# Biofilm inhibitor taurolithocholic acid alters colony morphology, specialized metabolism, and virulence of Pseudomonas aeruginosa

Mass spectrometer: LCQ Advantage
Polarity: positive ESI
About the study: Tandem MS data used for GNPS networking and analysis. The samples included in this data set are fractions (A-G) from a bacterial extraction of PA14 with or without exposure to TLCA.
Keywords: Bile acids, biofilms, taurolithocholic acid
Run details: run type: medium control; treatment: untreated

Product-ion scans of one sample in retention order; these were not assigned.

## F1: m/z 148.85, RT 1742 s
89.68 21
106.84 36
116.04 102
116.67 231
129.52 46
133.72 27
134.51 90
148.85 999

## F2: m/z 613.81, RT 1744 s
193.62 228
305.79 459
361.70 194
386.43 407
390.73 183
417.79 579
433.25 144
436.86 214
462.75 629
463.76 369
476.85 245
498.67 760
527.37 128
574.91 999
575.95 350
596.96 160
598.79 155
610.82 852

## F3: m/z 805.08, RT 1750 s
412.98 999
414.00 550
601.53 58
746.35 51
753.35 73
805.32 130

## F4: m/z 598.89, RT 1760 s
242.70 86
298.54 155
299.48 217
306.58 97
354.60 308
355.72 414
402.84 73
410.78 312
411.64 347
418.37 254
467.90 149
468.77 143
485.36 241
486.11 343
541.90 999
542.55 762
580.31 135
581.01 233

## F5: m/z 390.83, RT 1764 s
148.85 999
166.65 491
260.37 222
278.62 754

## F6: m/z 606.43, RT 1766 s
410.29 73
493.46 243
494.10 45
549.66 999

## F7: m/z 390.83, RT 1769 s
148.84 999
166.60 499
260.38 223
278.62 865

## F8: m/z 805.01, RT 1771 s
412.31 140
413.05 999
414.01 609
496.67 49

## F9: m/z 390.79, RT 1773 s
148.85 999
166.65 416
260.23 181
278.63 692

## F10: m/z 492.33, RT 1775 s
254.78 46
266.65 374
267.68 340
268.47 124
317.98 48
378.79 566
379.71 999
380.69 225
397.66 105
398.29 72
434.79 52
436.86 57

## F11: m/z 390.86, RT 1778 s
148.85 999
166.69 422
259.86 67
260.56 104
278.62 726

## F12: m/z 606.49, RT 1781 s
410.39 43
418.69 61
493.39 286
494.23 76
549.02 54
549.74 999
594.97 54
595.92 54

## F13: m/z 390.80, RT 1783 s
148.87 999
166.63 519
260.30 143
278.63 659

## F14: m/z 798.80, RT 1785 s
408.58 69
594.95 99
641.17 358
671.33 228
708.04 98
742.24 283
766.81 603
770.99 221
775.25 52
783.50 89
798.74 999

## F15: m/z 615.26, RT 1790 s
203.76 554
300.54 259
318.40 84
380.19 270
391.12 225
415.03 209
422.25 376
427.41 207
428.22 490
457.98 197
462.49 250
477.18 150
501.85 171
502.56 225
518.19 113
557.85 168
569.06 175
570.04 999

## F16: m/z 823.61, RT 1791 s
412.63 300
461.26 292
537.82 152
551.14 388
618.95 999
655.34 109
686.06 309
690.95 267
703.12 252
707.68 353
749.06 152
757.89 184
759.17 209
793.50 836
813.41 968

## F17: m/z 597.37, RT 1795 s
186.58 187
242.40 163
249.91 91
298.51 356
354.17 442
354.87 385
361.56 144
372.10 116
402.16 178
410.28 385
417.80 187
466.69 407
467.53 122
484.82 309
485.47 166
541.25 999
578.83 826
579.93 234

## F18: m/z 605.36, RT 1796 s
362.38 91
410.12 146
417.41 46
418.52 106
425.73 55
436.89 58
493.13 692
549.22 999
594.87 337
595.96 57
605.19 137

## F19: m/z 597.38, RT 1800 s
242.11 94
242.80 93
298.37 284
305.77 113
353.92 225
354.54 516
355.47 91
361.49 147
410.30 284
417.90 172
448.64 94
466.67 355
483.68 96
484.73 218
485.47 255
541.31 999
578.86 705
579.95 244

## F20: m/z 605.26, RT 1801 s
369.57 42
410.00 129
418.40 95
425.67 156
436.88 50
493.01 483
493.64 71
549.15 999
594.90 409
596.05 50
605.16 54
